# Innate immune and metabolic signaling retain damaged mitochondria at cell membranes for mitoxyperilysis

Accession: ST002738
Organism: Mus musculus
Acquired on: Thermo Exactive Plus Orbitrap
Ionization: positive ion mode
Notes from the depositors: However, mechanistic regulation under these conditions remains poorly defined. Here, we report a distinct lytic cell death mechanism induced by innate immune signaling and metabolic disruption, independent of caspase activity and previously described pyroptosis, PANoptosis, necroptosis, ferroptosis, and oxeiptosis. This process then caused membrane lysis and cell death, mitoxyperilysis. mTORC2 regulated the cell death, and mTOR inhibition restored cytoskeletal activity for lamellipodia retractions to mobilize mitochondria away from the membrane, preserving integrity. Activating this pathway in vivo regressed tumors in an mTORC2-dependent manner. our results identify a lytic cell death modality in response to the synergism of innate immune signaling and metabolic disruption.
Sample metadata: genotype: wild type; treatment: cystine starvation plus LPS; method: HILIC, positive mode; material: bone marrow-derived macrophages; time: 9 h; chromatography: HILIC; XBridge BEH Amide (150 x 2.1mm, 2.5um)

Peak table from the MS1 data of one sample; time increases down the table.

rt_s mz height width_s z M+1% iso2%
281 413.1947 6.3e5 14 - - -
281 474.2588 4.2e5 9 - - -
281 342.8740 3.5e5 14 - - -
281 66.0339 2.4e5 60 - - -
281 255.1735 2.1e5 50 - - -
283 177.1118 2.5e6 11 - - -
283 273.1664 2.2e6 16 1 13 -
283 233.1741 1.6e6 14 1 18 -
283 128.1068 1.3e6 11 - - -
283 238.1543 7.2e5 55 - - -
283 282.1803 3.5e5 74 - - -
283 882.5642 3.0e5 16 - - -
283 91.6218 2.8e5 34 - - -
286 138.0912 2.1e6 9 - - -
286 124.0763 2.0e6 39 - - -
286 86.0428 1.4e6 67 - - -
286 135.1014 1.4e6 12 - - -
286 83.0495 9.8e5 41 - - -
286 372.2186 7.4e5 18 - - -
286 194.1384 6.5e5 9 - - -
286 126.0932 5.6e5 32 - - -
286 124.1231 5.1e5 23 - - -
286 112.0629 4.5e5 64 - - -
286 83.0238 4.3e5 51 - - -
286 100.0391 3.8e5 81 - - -
286 444.7866 3.7e5 16 - - -
286 193.1383 3.3e5 14 - - -
286 498.3206 3.1e5 23 3 109 -
286 86.0365 2.7e5 60 - - -
286 326.2678 2.7e5 78 - - -
286 183.1125 2.6e5 14 - - -
286 592.7128 2.3e5 11 3 134 -
286 200.0928 2.1e5 41 - - -
288 274.2116 1.9e6 9 - - -
288 165.0479 1.2e6 7 - - -
288 246.1805 1.1e6 7 - - -
288 463.8000 3.4e5 16 2 76 -
288 428.3205 3.1e5 9 - - -
288 309.5354 2.8e5 11 - - -
288 134.0711 2.2e5 74 - - -
288 373.9920 1.9e5 12 - - -
288 258.1692 1.8e5 25 - - -
290 180.1016 1.4e6 9 - - -
290 460.2530 1.2e6 21 - - -
290 221.1378 1.2e6 9 - - -
290 203.1275 8.5e5 9 - - -
290 121.0634 7.4e5 76 - - -
290 381.2554 4.3e5 7 - - -
290 634.7536 3.5e5 14 - - -
290 187.1326 1.9e5 16 - - -
293 170.1536 1.3e6 9 - - -
293 176.1054 1.2e6 78 - - -
293 126.0660 8.8e5 53 - - -
293 324.4188 6.7e5 7 - - -
293 321.2749 6.5e5 9 - - -
293 169.1459 6.2e5 9 - - -
293 405.2721 4.9e5 16 - - -
293 216.1589 4.3e5 14 - - -
293 171.1377 4.2e5 25 - - -
293 153.0769 2.3e5 88 - - -
293 153.1384 2.2e5 21 - - -
293 631.5356 2.0e5 21 - - -
293 270.1441 1.9e5 50 - - -
293 243.1346 1.9e5 50 - - -
295 635.3645 1.7e6 14 1 38 34
295 201.1595 1.2e6 12 - - -
295 215.1386 9.1e5 12 - - -
295 405.5229 7.1e5 14 - - -
295 189.1117 6.4e5 9 - - -
295 370.2787 6.3e5 9 - - -
295 264.1874 4.4e5 16 - - -
295 183.1490 4.4e5 14 - - -
295 405.7736 4.3e5 14 - - -
295 353.2521 3.8e5 9 - - -
295 227.1637 3.3e5 16 - - -
297 358.2576 1.8e6 11 - - -
297 243.1696 1.7e6 23 1 14 -
297 213.1593 1.6e6 9 - - -
297 351.3218 1.3e6 9 - - -
297 445.6348 8.0e5 9 3 93 -
297 322.2107 7.4e5 14 2 39 -
297 667.9482 3.8e5 14 2 100 -
297 268.1746 3.6e5 16 - - -
297 643.4142 2.6e5 12 - - -
299 164.0737 2.6e6 9 - - -
299 297.1322 2.4e6 11 - - -
299 271.1532 1.9e6 9 - - -
299 113.0595 1.5e6 11 - - -
299 324.2005 1.5e6 7 - - -
299 86.0963 1.5e6 9 - - -
299 171.1013 1.3e6 25 - - -
299 132.1017 8.9e5 7 - - -
299 352.2318 8.8e5 9 - - -
299 133.0645 8.1e5 9 - - -
299 233.1378 6.3e5 9 - - -
299 289.1637 5.7e5 7 - - -
299 278.1590 5.6e5 9 - - -
299 157.0853 5.2e5 32 - - -
299 380.2630 3.6e5 11 - - -
299 108.0806 3.4e5 21 - - -
